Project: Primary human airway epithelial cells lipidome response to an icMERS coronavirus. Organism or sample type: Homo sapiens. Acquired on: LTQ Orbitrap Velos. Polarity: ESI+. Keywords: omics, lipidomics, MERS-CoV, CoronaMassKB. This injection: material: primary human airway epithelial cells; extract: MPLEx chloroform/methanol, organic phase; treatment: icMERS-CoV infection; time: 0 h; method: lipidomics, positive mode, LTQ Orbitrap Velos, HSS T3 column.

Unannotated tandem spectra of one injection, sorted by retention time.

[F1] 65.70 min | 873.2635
{"MZ": [184.0449,185.0705,577.6704,597.3781,599.6056,603.7468,617.6387,619.3064,631.6636,687.7185,688.7391,710.9701,751.9998,785.7576,787.9100,788.8125,812.9452,813.9484,814.9027,827.0090,829.8882,830.9290,836.9664,838.0023,843.2107,854.9313,855.9180,857.0398], "RelativeIntensity": [28,8,4,4,5,5,5,4,3,100,8,4,4,4,3,9,9,15,5,4,5,4,6,5,3,42,29,3]}

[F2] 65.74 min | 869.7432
{"MZ": [183.9985,684.7771,728.8813,781.9286,784.8390,809.9357,810.9003,811.7720,851.8440,852.8162], "RelativeIntensity": [100,10,4,2,3,3,4,3,56,3]}

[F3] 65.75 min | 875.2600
{"MZ": [184.1020,275.0587,571.3616,599.5612,600.5673,601.6692,618.6241,620.3734,621.3609,689.8740,690.7919,694.8916,787.3772,788.8053,789.8772,790.7456,815.0460,815.8806,816.8749,830.8667,831.9424,839.0874,839.8932,840.6150,856.9144,857.9000,858.7662,866.5938], "RelativeIntensity": [10,7,5,8,7,100,6,7,8,21,7,7,12,7,7,11,16,10,32,7,8,8,7,5,31,36,5,9]}

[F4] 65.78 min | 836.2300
{"MZ": [149.0447,151.0414,167.0552,221.0840,222.0844,223.0804,225.0426,227.0390,239.0946,241.0905,281.0506,282.0500,283.0479,285.0091,287.0055,299.0611,300.0622,301.0583,343.0152,355.0693,356.0693,357.0669,358.0674,359.0594,360.0287,361.0254,417.0337,652.6010], "RelativeIntensity": [47,14,22,35,19,25,24,13,27,15,22,13,22,19,18,36,26,44,12,48,45,100,36,21,15,25,20,18]}

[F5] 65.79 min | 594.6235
{"MZ": [95.0853,97.1009,109.1008,111.1165,123.1171,130.0859,137.1326,213.0539,239.2365,267.2676,270.2786,271.2818,284.2940,295.2988,296.3293,298.3104,300.3252,309.3266,310.3091,311.3130,323.3299,324.3612,326.3417,327.3372,328.3629,409.1061,536.5746,576.6064], "RelativeIntensity": [5,4,6,3,3,2,3,2,71,100,3,2,2,91,4,2,4,3,16,14,43,3,4,6,3,2,17,22]}

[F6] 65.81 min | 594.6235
{"MZ": [267.2659,270.2305,271.3114,272.3276,284.3264,295.2583,296.2365,298.3475,300.2310,310.3253,311.3018,312.1393,323.3731,324.3513,327.3260,328.3616,339.3855,340.3889,356.3799,423.5079,534.6848,536.6718,537.9520,548.7487,559.7434,575.8100,576.7277,577.6658], "RelativeIntensity": [60,4,5,5,3,65,6,4,10,20,5,3,41,4,10,20,3,2,7,3,3,100,3,3,12,9,74,45]}

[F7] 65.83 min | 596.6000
{"MZ": [95.0855,252.2681,264.2681,270.2786,282.2787,300.2893,310.3099,312.3256,328.3204,340.3568,560.5745,578.5841], "RelativeIntensity": [2,4,4,5,67,100,18,15,24,62,4,12]}

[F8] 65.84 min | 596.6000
{"MZ": [282.3284,300.3141,312.3647,328.3602,340.3756,341.0597,578.6876], "RelativeIntensity": [5,17,21,5,100,5,10]}

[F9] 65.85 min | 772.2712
{"MZ": [149.0447,167.0552,184.0731,209.0113,221.0843,225.0427,227.0218,239.0948,281.0507,285.0090,295.1030,299.0613,313.1134,355.0695,359.0276,369.1216], "RelativeIntensity": [59,26,9,4,100,84,5,69,28,3,36,55,7,13,3,15]}

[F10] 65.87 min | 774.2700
{"MZ": [149.0446,150.0432,151.0414,167.0551,184.0729,221.0840,222.0841,223.0802,225.0425,226.0421,227.0387,239.0945,240.0947,241.0911,281.0504,282.0511,283.0478,295.1029,296.1032,297.0999,299.0611,300.0615,301.0582,313.1136,355.0705,357.0673,369.1217,371.1188], "RelativeIntensity": [71,7,10,30,19,100,25,27,84,21,22,64,16,18,21,8,9,28,10,12,46,17,19,5,7,6,9,8]}

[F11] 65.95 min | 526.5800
{"MZ": [507.8203,508.8181], "RelativeIntensity": [100,7]}

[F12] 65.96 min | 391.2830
{"MZ": [113.0873,148.9985,166.9889,261.0106,279.1347,373.2837], "RelativeIntensity": [34,100,19,21,99,4]}

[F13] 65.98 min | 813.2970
{"MZ": [184.0409,184.9007,208.0381,390.3646,392.4766,423.4619,606.7390,607.8694,627.7612,628.6996,629.7046,673.9094,715.1008,715.7678,716.8666,726.7367,727.6173,753.8555,754.8208,755.8014,756.9404,771.9941,779.0697,779.8551,784.8748,795.9584,796.9479,797.7998], "RelativeIntensity": [100,11,9,10,10,4,3,4,4,3,43,10,3,4,6,4,7,5,7,8,4,4,3,4,5,31,47,5]}

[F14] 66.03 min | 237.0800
{"MZ": [116.9678,134.9783,152.9889,195.0358,237.0826], "RelativeIntensity": [48,7,2,100,14]}

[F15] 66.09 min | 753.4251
{"MZ": [221.2779,339.9958,361.3928,363.3584,364.3628,379.4049,390.3798,391.3664,393.3483,414.3844,524.6257,633.7172,640.5298,655.7240,693.6271,694.6138,696.6046,697.6630,709.6934,710.6550,723.3250,734.7694,735.8779,736.5802], "RelativeIntensity": [2,22,35,6,6,100,19,16,3,3,3,2,2,9,4,7,44,23,18,11,2,15,45,28]}

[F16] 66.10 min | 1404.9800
{"MZ": [537.5616,550.6078,694.8275,750.8672,776.6360,789.7520,812.0903,818.7589,820.8574,844.9553,858.7373,1037.8439,1089.0873,1092.8760,1126.8950,1140.2148,1227.2299,1231.3850,1268.8102,1310.1510,1331.4718,1342.1637,1345.3900,1355.2185,1369.2301,1386.8889,1387.5417,1396.8163], "RelativeIntensity": [23,26,29,19,100,31,32,22,18,23,24,26,26,28,30,44,45,27,29,21,46,42,25,26,22,44,40,38]}

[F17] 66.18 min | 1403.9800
{"MZ": [550.6669,577.8243,579.6485,587.0039,777.9225,811.6144,815.3916,831.6221,839.4005,847.7085,848.3619,1039.0546,1053.7775,1258.3899,1271.9834,1286.9318,1290.1078,1308.8590,1328.2419,1343.7551,1344.4788,1349.8224,1367.4829,1368.7369,1372.2594,1385.6422,1386.3362,1387.4459], "RelativeIntensity": [20,30,19,23,21,26,25,20,19,22,18,23,20,60,32,92,32,23,33,58,22,36,19,26,69,90,100,36]}

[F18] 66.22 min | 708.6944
{"MZ": [184.1178,407.4139,409.4145,411.4839,437.4797,439.4453,465.4474,467.5320,493.5693,521.6208,547.4002,580.5772,603.7292,621.7993,632.7733,648.7162,650.0472,650.7460,651.6934,652.6593,663.6353,672.8625,673.7410,676.8705,689.8746,690.7975,691.7092,692.6366], "RelativeIntensity": [4,3,6,5,8,10,20,6,9,4,3,3,8,4,34,3,6,39,13,17,5,6,7,4,14,100,32,3]}

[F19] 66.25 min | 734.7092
{"MZ": [184.0419,185.1125,435.5298,437.4109,450.5395,451.4195,463.4966,465.5508,491.4860,493.5656,517.5895,519.6706,547.5837,549.6809,573.6779,593.7407,633.5060,636.7523,658.6912,659.5198,673.9073,674.7673,676.6224,698.9048,699.8376,715.8364,716.7773,717.6901], "RelativeIntensity": [100,5,4,13,3,4,11,7,18,4,4,8,3,9,8,10,4,4,26,4,5,14,41,8,9,18,55,39]}

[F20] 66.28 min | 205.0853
{"MZ": [81.0955,129.1424,142.1528,144.0372,145.1000,146.1047,147.0090,148.9682,187.2171], "RelativeIntensity": [4,3,7,4,14,4,13,100,15]}

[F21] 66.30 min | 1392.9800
{"MZ": [401.6882,753.6277,790.7433,796.8671,800.6749,806.5175,817.6628,818.8936,828.0958,831.8126,845.7931,853.8556,974.2343,1078.5474,1137.0803,1216.4646,1349.2314,1358.3024,1375.3967], "RelativeIntensity": [22,26,26,7,29,13,12,11,27,17,14,21,19,28,43,31,27,23,100]}

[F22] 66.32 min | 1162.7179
{"MZ": [485.3202,520.4023,543.2377,558.5618,559.5424,576.7141,577.5774,580.3577,588.7003,615.5767,637.5453,640.2140,658.9122,676.9022,823.9021,839.1492,908.0776,1017.1564,1026.9893,1057.5245,1102.2733,1103.3667,1104.4019,1105.1332,1127.9596,1134.7679,1136.8204,1145.2845], "RelativeIntensity": [31,33,32,72,42,32,38,30,26,33,30,43,31,28,50,25,38,27,39,46,63,38,26,52,29,42,40,100]}

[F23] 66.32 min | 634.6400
{"MZ": [95.0853,109.1012,121.1011,252.2678,253.2715,254.2732,264.2680,265.2714,266.2746,268.2994,282.2785,283.2820,284.2850,369.3915,616.6313,634.6361], "RelativeIntensity": [3,2,2,9,12,3,70,100,32,4,16,25,9,3,10,13]}

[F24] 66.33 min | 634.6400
{"MZ": [264.3286,265.3030,266.2797,282.3258,283.3098,369.4537,370.4411,603.7849,604.7713,614.9053,615.8501,616.7551,617.4630], "RelativeIntensity": [35,48,15,4,5,4,2,3,15,3,21,100,6]}

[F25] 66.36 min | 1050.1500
{"MZ": [524.5757,525.5790,526.5823], "RelativeIntensity": [51,100,49]}

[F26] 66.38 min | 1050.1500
{"MZ": [524.7251,525.7085,526.6811], "RelativeIntensity": [55,100,49]}

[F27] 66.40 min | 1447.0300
{"MZ": [547.6368,575.6747,576.6601,717.5699,718.5671,773.6495,825.5735,826.6184,843.6036,844.5704,846.7106,853.5712,854.5997,871.5695,872.5602,873.5626,881.5237,882.6820,898.6222,899.6487,900.6698,1191.9606,1193.0298,1429.3932], "RelativeIntensity": [3,15,11,5,3,2,6,8,11,10,2,61,52,100,85,5,6,6,3,13,12,2,7,2]}

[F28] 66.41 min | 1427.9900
{"MZ": [548.7372,549.6224,575.6644,576.6997,577.6360,578.6954,579.6104,604.8674,605.6860,823.5986,824.7133,825.6429,832.5952,833.7343,835.7296,849.6874,850.6080,851.6193,852.6423,853.6548,876.9664,877.8851,878.6971,879.7362,880.7665,881.7324,904.1970,1409.5823], "RelativeIntensity": [5,4,11,35,36,21,5,5,5,12,8,3,4,6,3,15,43,100,96,32,3,5,9,13,11,3,3,4]}

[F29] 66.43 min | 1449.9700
{"MZ": [573.6490,575.6304,601.6664,603.6477,629.8152,821.6042,831.6211,847.6443,849.0186,849.6671,850.6208,857.6277,873.6593,874.7184,875.6602,876.7322,877.6577,903.6859], "RelativeIntensity": [8,37,38,9,2,4,3,20,6,87,3,4,3,3,100,3,21,5]}

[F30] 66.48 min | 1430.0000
{"MZ": [573.2866,578.6517,579.7401,592.5506,606.9136,625.8394,725.6777,828.7191,836.7731,852.7689,853.7010,854.7052,855.8196,876.6461,941.9778,1191.9875,1268.3848,1300.6403,1333.4082,1356.8297,1387.1266,1388.4496,1396.8947,1402.6074,1411.5028,1412.2347,1412.9425,1413.6389], "RelativeIntensity": [20,61,39,26,26,22,20,25,24,73,99,100,30,20,26,20,23,20,23,20,20,21,34,22,47,29,34,33]}

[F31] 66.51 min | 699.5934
{"MZ": [357.3719,375.3607,385.4596,429.3999,447.4251,681.1298,681.7486], "RelativeIntensity": [46,15,2,100,2,6,41]}

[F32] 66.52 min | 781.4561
{"MZ": [340.0217,389.4400,407.4314,746.7244,764.3287], "RelativeIntensity": [15,42,100,4,27]}

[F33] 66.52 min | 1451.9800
{"MZ": [95.0854,96.0891,97.1012,109.1012,121.1014,123.1168,135.1159,176.9916,195.0026,256.9580,265.2518,274.9687,275.9720,276.9732,573.4819,574.4885,575.5010,576.5051,577.5093,601.5181,602.5207,603.5258,604.5328], "RelativeIntensity": [6,2,3,3,3,2,2,4,2,9,4,100,6,4,2,4,17,17,9,12,19,11,4]}

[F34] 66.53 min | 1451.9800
{"MZ": [573.6284,574.6418,575.6356,576.6205,577.6276,601.6552,602.6376,603.6544,604.6294,605.7127,821.6111,822.6644,831.6300,832.6573,847.5966,848.6761,849.6447,850.6345,851.6239,858.6251,859.6095,875.6180,876.6505,877.6489,878.6516,879.6257,903.7213,904.7053], "RelativeIntensity": [7,9,31,34,9,30,35,19,11,3,3,4,3,3,17,26,72,94,33,4,3,67,100,54,25,10,3,5]}

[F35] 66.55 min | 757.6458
{"MZ": [281.0974,364.3379,365.4259,368.4405,390.4379,391.3172,392.4210,393.3581,394.3652,503.3277,505.4689,616.7068,625.8660,655.5891,672.8044,683.7424,697.6985,698.7350,699.7245,700.7571,701.9603,711.9248,713.8848,721.9463,722.7252,739.0238,739.8599,740.8518], "RelativeIntensity": [8,9,11,6,6,10,8,13,6,7,18,14,4,4,8,7,16,12,42,3,5,6,3,15,7,18,100,9]}

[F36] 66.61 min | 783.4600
{"MZ": [227.2081,235.2785,253.0567,292.3652,306.2780,336.1584,340.1436,341.0507,342.0515,388.8941,392.2592,406.2083,408.4952,410.2398,482.5447,605.0576,709.9198,723.7184,724.7889,725.9293,765.0481,765.8903,766.6554], "RelativeIntensity": [3,5,5,4,3,2,28,16,38,6,4,6,100,3,2,2,2,18,16,3,10,37,54]}

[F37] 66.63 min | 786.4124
{"MZ": [184.0822,364.3987,390.3917,392.4441,395.4452,410.4154,504.5246,522.5256,534.4058,550.7864,601.7355,645.8105,699.6298,726.8251,728.8567,742.8417,745.0596,767.9414,768.8715,769.9280], "RelativeIntensity": [100,12,5,16,3,3,2,3,2,3,2,4,3,3,2,4,2,16,23,4]}

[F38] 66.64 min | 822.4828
{"MZ": [184.0444,440.5192,511.6644,523.6772,538.5004,546.0316,548.6067,551.7494,553.2448,566.7849,579.5367,580.7565,594.4810,642.8274,643.9524,649.7538,681.8459,698.8729,722.1101,724.6669,737.8162,762.3929,763.6477,779.7594,787.0114,787.6868,804.9053,805.9441], "RelativeIntensity": [8,9,7,7,13,7,37,12,11,10,8,13,13,19,7,11,23,12,10,7,9,13,30,29,13,10,100,29]}

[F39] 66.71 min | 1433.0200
{"MZ": [613.6545,628.8853,749.9154,822.1128,828.5476,839.4987,840.8628,842.7445,849.5752,853.7389,854.3826,857.6608,860.5149,871.7251,886.8125,1155.6462,1160.1501,1205.1740,1294.9457,1314.3118,1370.0952,1372.4459,1373.4803,1374.9479,1390.7501,1414.9025,1415.5964,1416.5226], "RelativeIntensity": [18,18,24,30,15,37,15,17,27,19,21,26,19,52,22,25,24,27,17,15,20,28,25,22,43,100,56,26]}

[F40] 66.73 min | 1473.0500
{"MZ": [573.7085,575.7561,576.6639,601.6250,602.7231,717.5666,743.7092,851.6082,852.6646,853.6903,854.5968,869.6068,870.6549,871.6278,872.6967,879.6821,880.6097,881.7050,882.7317,897.6378,898.6267,899.6440,900.6683,925.7306,926.6257,1219.0009,1454.4291,1455.2765], "RelativeIntensity": [5,15,8,16,9,4,4,19,15,45,44,31,26,100,79,50,46,19,13,96,88,28,34,6,5,7,5,6]}

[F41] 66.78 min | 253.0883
{"MZ": [138.1268,139.1707,140.1535,153.1674,154.1461,155.1684,178.1323,180.1998,181.1722,193.2184,194.1299,195.0851,196.1929,197.1674,210.1612,211.0687,225.2633,234.2847,235.2515,236.2637], "RelativeIntensity": [56,16,20,31,9,8,14,100,39,8,2,68,55,2,4,11,2,3,75,31]}

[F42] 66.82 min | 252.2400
{"MZ": [113.1433,138.1733,140.1568,153.1544,180.1942,180.8260,195.2189], "RelativeIntensity": [4,50,22,33,100,12,11]}

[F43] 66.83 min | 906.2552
{"MZ": [149.0446,167.0551,221.0841,225.0426,227.0217,239.0946,281.0506,285.0091,295.1030,299.0611,324.9847,341.0170,344.9757,355.0695,359.0278,373.0801,400.9840,415.0356,418.9945,429.0880,475.0031,489.0537], "RelativeIntensity": [44,19,57,43,4,37,29,34,4,53,2,36,10,100,92,2,11,19,11,35,5,3]}

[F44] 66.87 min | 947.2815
{"MZ": [345.1790,553.5408,607.5338,662.4797,665.1255,681.4211,685.8896,691.5963,706.7357,763.8042,764.7690,784.7386,806.2117,834.7429,862.2312,867.9486,871.0001,886.7310,887.7819,888.7776,901.0129,904.1277,911.0393,911.8983,912.9482,921.8268,929.0596,930.0857], "RelativeIntensity": [8,8,13,8,11,7,6,7,7,12,13,9,13,8,7,8,16,14,76,58,8,8,23,22,10,10,100,62]}

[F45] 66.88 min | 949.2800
{"MZ": [550.7301,607.2617,610.4645,613.7637,652.6083,682.7416,697.7410,750.5112,775.6176,796.6801,807.8462,818.6479,851.9537,863.8444,864.8597,870.7620,875.2277,889.1230,889.8933,890.9658,891.8668,893.8961,902.9219,913.0183,914.0110,930.9718,931.8789,933.0126], "RelativeIntensity": [12,12,12,14,10,13,13,10,10,10,11,10,12,19,17,10,22,25,35,41,11,11,11,17,24,100,90,43]}

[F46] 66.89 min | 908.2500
{"MZ": [149.0447,167.0552,221.0841,222.0844,223.0801,225.0426,239.0947,240.0954,281.0507,285.0091,287.0065,299.0612,300.0619,301.0585,341.0170,342.0174,343.0164,355.0696,356.0699,357.0673,359.0279,360.0281,361.0256,415.0356,417.0336,429.0881,430.0880,431.0864], "RelativeIntensity": [74,32,81,17,15,62,54,15,35,41,14,66,24,22,40,16,21,100,53,53,95,44,53,17,14,26,16,25]}

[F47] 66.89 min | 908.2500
{"MZ": [207.0022,221.0323,250.9906,267.0178,268.0634,269.0144,281.0501,282.0583,283.0713,295.1553,325.1390,341.0550,342.0728,343.0490,355.1046,356.0956,357.0903,369.2078,429.1555,430.1470,431.1429,503.2206,504.2122,505.1773,579.1836,890.0812,891.2246], "RelativeIntensity": [3,4,2,9,3,4,16,6,5,3,3,38,14,20,56,27,32,2,100,67,96,6,4,9,2,5,9]}

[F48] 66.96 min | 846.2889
{"MZ": [149.0446,167.0551,184.0730,207.0317,209.0111,221.0840,225.0425,227.0217,239.0945,281.0505,285.0080,295.1026,299.0610,313.1128,355.0695,359.0270,369.1206], "RelativeIntensity": [54,23,21,2,5,100,89,5,67,26,4,33,50,7,14,3,11]}

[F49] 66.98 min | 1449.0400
{"MZ": [550.6410,576.7255,577.6821,601.5087,602.7255,718.7408,827.5974,828.6296,845.7502,846.6655,847.7126,849.8976,850.6603,853.7186,854.6926,855.6921,856.6206,871.6135,872.6685,873.6512,874.7926,875.6765,876.7601,881.6254,882.6957,899.6748,900.6528,1431.2347], "RelativeIntensity": [10,20,20,16,10,11,19,27,36,24,17,13,16,22,71,41,46,44,77,100,77,20,10,27,33,38,48,11]}

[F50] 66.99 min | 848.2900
{"MZ": [149.0446,150.0431,151.0413,167.0550,168.0547,169.0513,184.0727,209.0115,221.0840,222.0843,223.0802,225.0424,226.0425,227.0382,239.0944,240.0953,241.0908,281.0504,282.0506,283.0486,285.0085,286.0162,295.1024,299.0609,300.0616,301.0583,357.0621,359.0290], "RelativeIntensity": [73,6,7,27,3,4,8,4,79,23,17,100,24,24,52,13,15,19,7,7,7,3,6,42,16,16,3,4]}

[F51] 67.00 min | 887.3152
{"MZ": [184.2039,587.6338,589.3846,603.5527,605.3009,619.6145,627.3408,631.5443,799.7159,800.7502,824.0544,824.8851,826.8895,827.9097,828.9294,829.7953,842.3483,843.7518,844.9092,846.0474,851.2990,852.0234,852.9801,867.3984,869.0698,870.0347,871.0303,871.7994], "RelativeIntensity": [8,8,7,8,7,7,6,12,30,11,7,7,17,33,13,19,8,8,12,8,10,14,18,7,100,97,20,7]}
